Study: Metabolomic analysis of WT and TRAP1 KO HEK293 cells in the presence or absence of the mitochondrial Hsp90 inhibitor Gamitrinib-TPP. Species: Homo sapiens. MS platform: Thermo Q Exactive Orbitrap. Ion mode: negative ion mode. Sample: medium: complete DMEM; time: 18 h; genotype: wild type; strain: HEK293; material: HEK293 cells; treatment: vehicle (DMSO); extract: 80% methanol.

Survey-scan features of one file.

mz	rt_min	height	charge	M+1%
307.034	11.42	4.9e4	-	-
142.026	11.42	4.9e4	-	-
127.077	11.42	4.8e4	-	-
877.274	11.42	3.7e4	-	-
337.083	11.42	3.3e4	-	-
491.138	11.42	3.3e4	-	-
215.056	11.42	3.2e4	-	-
249.098	11.42	3.1e4	-	-
131.986	11.42	3.0e4	-	-
321.088	11.44	2.7e5	1	18
511.125	11.44	2.1e5	1	19
401.130	11.44	1.3e5	-	-
694.200	11.44	1.1e5	1	24
507.149	11.44	8.6e4	-	-
855.292	11.44	6.2e4	-	-
128.933	11.44	5.4e4	-	-
169.026	11.44	4.9e4	-	-
142.996	11.44	4.5e4	-	-
300.039	11.44	4.1e4	-	-
207.051	11.44	2.8e4	-	-
122.985	11.46	1.7e5	-	-
270.102	11.46	1.4e5	-	-
608.215	11.46	1.1e5	-	-
672.214	11.46	1.1e5	-	-
635.148	11.46	9.9e4	-	-
243.077	11.46	9.6e4	-	-
401.102	11.46	7.4e4	-	-
320.056	11.46	7.3e4	-	-
99.045	11.46	7.1e4	-	-
280.036	11.46	5.3e4	-	-
206.075	11.46	4.2e4	-	-
155.035	11.46	4.2e4	-	-
169.050	11.46	3.6e4	-	-
78.959	11.48	2.7e5	-	-
613.166	11.48	2.0e5	1	27
243.098	11.48	2.0e5	-	-
796.241	11.48	1.2e5	1	38
244.982	11.48	8.8e4	-	-
190.015	11.48	4.3e4	-	-
123.902	11.48	3.7e4	-	-
216.013	11.48	3.6e4	-	-
103.004	11.48	3.4e4	-	-
135.045	11.50	1.5e5	-	-
225.065	11.50	1.1e5	-	-
168.051	11.50	9.1e4	-	-
534.160	11.50	7.3e4	-	-
979.316	11.50	6.1e4	-	-
337.094	11.50	5.5e4	-	-
169.040	11.50	5.3e4	-	-
167.997	11.50	5.1e4	-	-
324.093	11.50	3.3e4	-	-
155.071	11.52	9.8e4	-	-
87.045	11.52	9.7e4	-	-
695.253	11.52	7.8e4	-	-
242.063	11.52	7.4e4	-	-
123.057	11.52	7.1e4	-	-
141.056	11.52	5.9e4	-	-
242.177	11.52	4.6e4	-	-
156.012	11.52	4.2e4	-	-
334.126	11.52	3.7e4	-	-
115.007	11.52	3.4e4	-	-
351.094	11.54	1.4e5	-	-
658.184	11.54	1.0e5	-	-
383.131	11.54	8.7e4	-	-
841.260	11.54	6.0e4	-	-
864.295	11.54	5.9e4	-	-
307.061	11.54	4.0e4	-	-
146.033	11.55	2.0e5	-	-
356.103	11.55	7.2e4	-	-
106.041	11.55	6.9e4	-	-
125.024	11.55	6.4e4	-	-
819.275	11.55	5.6e4	-	-
144.042	11.55	5.2e4	-	-
301.080	11.55	4.5e4	-	-
593.147	11.57	1.4e5	-	-
681.221	11.57	1.2e5	-	-
475.111	11.57	1.1e5	-	-
131.071	11.57	9.0e4	-	-
133.014	11.57	5.9e4	-	-
82.030	11.57	5.2e4	-	-
842.314	11.57	4.2e4	-	-
365.089	11.57	2.8e4	-	-
659.237	11.59	2.1e5	-	-
488.162	11.59	1.3e5	-	-
497.094	11.59	7.7e4	-	-
151.040	11.59	7.3e4	-	-
141.092	11.59	6.9e4	-	-
82.041	11.59	6.8e4	-	-
250.093	11.59	5.9e4	-	-
828.279	11.59	5.1e4	-	-
821.241	11.59	4.6e4	-	-
117.031	11.59	3.0e4	-	-
191.020	11.61	1.8e5	-	-
137.025	11.61	1.3e5	-	-
167.108	11.61	1.1e5	-	-
193.035	11.61	1.0e5	-	-
286.075	11.61	9.2e4	-	-
252.001	11.61	7.7e4	-	-
218.049	11.61	6.8e4	-	-
202.072	11.61	6.4e4	-	-
